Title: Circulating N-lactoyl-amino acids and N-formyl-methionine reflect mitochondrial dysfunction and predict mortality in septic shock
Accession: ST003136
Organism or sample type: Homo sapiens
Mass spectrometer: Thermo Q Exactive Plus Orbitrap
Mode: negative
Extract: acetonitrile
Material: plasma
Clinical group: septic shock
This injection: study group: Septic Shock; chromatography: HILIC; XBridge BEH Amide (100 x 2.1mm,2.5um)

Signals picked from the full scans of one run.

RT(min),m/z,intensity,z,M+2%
9.21,710.979,4.4e4,-,-
9.23,190.036,2.7e5,-,-
9.23,425.998,2.0e5,1,-
9.23,294.994,1.2e5,-,-
9.23,343.973,1.2e5,-,-
9.23,344.017,1.1e5,-,-
9.23,508.001,7.7e4,-,-
9.23,590.005,3.3e4,-,-
9.25,346.000,3.3e5,-,-
9.25,461.965,9.8e4,-,-
9.25,220.945,6.8e4,-,-
9.25,543.968,4.6e4,-,-
9.25,344.023,4.4e4,-,-
9.25,116.983,4.1e4,-,-
9.27,88.988,3.4e5,-,-
9.27,200.986,1.9e5,-,-
9.27,143.916,9.2e4,-,-
9.29,343.003,1.1e5,-,-
9.29,112.040,7.2e4,-,-
9.29,561.931,5.4e4,-,-
9.29,196.895,3.2e4,-,-
9.31,485.936,8.9e4,-,-
9.31,344.013,7.9e4,-,-
9.34,298.932,1.3e5,-,-
9.36,198.984,4.5e4,-,-
9.38,116.929,7.4e5,-,-
9.38,273.891,6.4e4,-,-
9.40,91.030,2.0e5,-,-
9.42,114.936,3.9e4,-,-
9.44,191.108,3.7e4,-,-
9.57,116.929,7.9e5,-,-
9.59,91.030,2.0e5,-,-
9.68,204.971,1.1e5,-,-
9.74,302.948,3.2e4,-,-
9.79,320.914,3.7e4,-,-
9.89,191.013,5.9e4,-,-
9.92,191.011,6.9e4,-,-
10.00,282.958,2.2e5,-,-
10.11,262.955,8.3e4,-,-
10.11,344.959,3.4e4,-,-
10.15,246.981,1.8e5,-,-
10.26,91.030,1.8e5,-,-
10.37,276.950,4.4e4,-,-
10.48,273.883,4.0e4,-,-
10.52,260.976,2.6e5,-,-
10.54,116.929,1.0e6,-,-
10.54,263.013,1.1e5,-,-
10.57,286.974,5.1e4,-,-
10.61,181.010,4.5e5,-,-
10.61,364.961,9.5e4,-,-
10.61,278.932,6.4e4,-,-
10.63,328.984,6.8e4,-,-
10.70,247.990,4.4e4,-,-
10.72,91.030,1.8e5,-,-
10.81,116.929,8.7e5,-,-
10.87,345.015,4.7e4,-,-
10.89,98.949,3.7e4,-,-
10.92,122.025,4.7e4,-,-
11.00,380.935,5.9e4,-,-
11.02,256.950,6.8e4,-,-
11.05,305.023,8.5e4,-,-
11.05,360.935,4.3e4,-,-
11.07,294.906,3.1e4,-,-
11.15,122.025,5.2e4,-,-
11.15,77.016,4.0e4,-,-
11.15,446.964,4.0e4,-,-
11.15,175.946,3.5e4,-,-
11.18,178.973,6.5e5,-,-
11.18,173.957,4.3e5,-,-
11.18,223.020,1.7e5,-,-
11.20,105.047,5.1e4,-,-
11.26,276.895,4.3e4,-,-
11.31,191.011,5.2e4,-,-
11.35,78.959,5.5e5,-,-
11.46,254.913,4.7e4,-,-
11.52,174.947,5.9e5,-,-
11.57,234.914,1.2e5,-,-
11.59,387.026,3.2e4,-,-
11.65,91.030,1.5e5,-,-
11.72,191.011,5.3e4,-,-
11.74,252.924,2.2e5,-,-
11.94,191.012,5.4e4,-,-
11.98,91.030,1.4e5,-,-
12.16,246.950,7.0e4,-,-
12.18,191.011,5.5e4,-,-
12.20,78.959,4.4e5,-,-
12.20,91.030,1.3e5,-,-
12.40,105.047,4.9e4,-,-
12.42,174.947,5.4e5,-,-
12.48,312.891,6.4e4,-,-
12.48,330.902,6.0e4,-,-
12.48,191.013,4.3e4,-,-
12.55,78.959,3.7e5,-,-
12.57,191.012,5.1e4,-,-
12.73,105.047,4.5e4,-,-
12.95,173.957,4.5e5,-,-
13.01,91.030,1.2e5,-,-
13.10,172.950,4.0e4,-,-
13.14,91.030,1.2e5,-,-
13.36,130.061,4.0e4,-,-
